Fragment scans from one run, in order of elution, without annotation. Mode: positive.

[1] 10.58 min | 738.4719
(86.0972 176); (104.1081 199); (125.0007 676); (184.0739 10000); (185.0770 607); (313.2743 238); (599.5029 1371); (600.5063 451); (735.5729 354); (738.4717 1281)

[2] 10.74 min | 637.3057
(147.1176 1022); (337.0237 4692); (393.0843 3796); (469.1182 1004); (525.1774 3237); (526.1851 1070); (581.2417 6411); (582.2458 2288); (583.2468 762); (637.3033 10000)

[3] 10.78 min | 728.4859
(86.0979 284); (125.0009 686); (166.0649 146); (184.0739 10000); (185.0771 565); (726.4662 119); (728.4858 2866)

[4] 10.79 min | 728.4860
(86.0976 236); (125.0006 861); (184.0740 10000); (185.0762 544); (186.0815 164); (547.3986 126); (726.4678 144); (728.4861 2808)

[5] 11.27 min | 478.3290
(81.0680 1045); (124.9999 1710); (126.0214 2732); (195.9959 998); (212.0726 1140); (218.1260 1093); (236.9977 1212); (343.1821 1045); (435.7953 1093); (478.3354 10000)

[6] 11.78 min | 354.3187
(75.0282 2242); (77.0060 1439); (95.0164 1439); (99.0636 1799); (113.0768 1281); (117.0720 2786); (313.2961 3105); (331.3058 10000); (332.3102 2101); (354.3201 4578)

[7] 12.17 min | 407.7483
(86.0972 5889); (163.0160 4436); (184.0746 9312); (185.0200 2437); (189.0077 4092); (203.0235 2637); (337.1681 10000); (338.1714 2382); (339.1658 4072); (407.7509 2491)

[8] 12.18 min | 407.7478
(86.0980 5200); (95.0873 1792); (125.0017 1754); (155.0021 1293); (163.0167 3918); (184.0739 10000); (189.0055 2292); (335.1554 1460); (337.1687 6147); (339.1667 3201)

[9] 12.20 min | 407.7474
(86.0977 5630); (125.0009 4497); (142.9971 1952); (163.0160 6152); (174.9897 2416); (184.0720 10000); (189.0096 1970); (258.0116 2194); (264.2658 2676); (337.1660 5742)

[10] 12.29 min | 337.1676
(95.0872 3071); (97.1049 3542); (139.0043 2756); (139.1471 2834); (184.0765 5669); (213.1174 3857); (250.2554 10000); (252.1296 4094); (263.0599 2834); (321.3242 3938)

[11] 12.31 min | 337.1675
(81.0743 2825); (114.0917 2203); (157.0008 2769); (184.0721 10000); (185.0453 1864); (189.0093 1978); (250.2580 3560); (321.3197 2090); (335.3058 2090); (337.1628 2034)

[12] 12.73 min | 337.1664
(85.1014 5190); (97.1015 10000); (151.1502 5190); (156.1386 4937); (174.9854 5063); (184.0769 5571); (218.8728 6709); (237.0413 5825); (250.2583 4937); (302.2617 6074)

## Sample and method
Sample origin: Mus musculus
Acquired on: maXis 4G
Preparation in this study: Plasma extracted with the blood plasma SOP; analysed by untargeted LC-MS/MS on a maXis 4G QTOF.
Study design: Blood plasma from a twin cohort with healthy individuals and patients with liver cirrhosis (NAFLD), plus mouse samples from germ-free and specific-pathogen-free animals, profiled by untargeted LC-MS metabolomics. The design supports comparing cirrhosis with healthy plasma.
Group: germ-free mouse
Title: Nobel twin study blood plasma
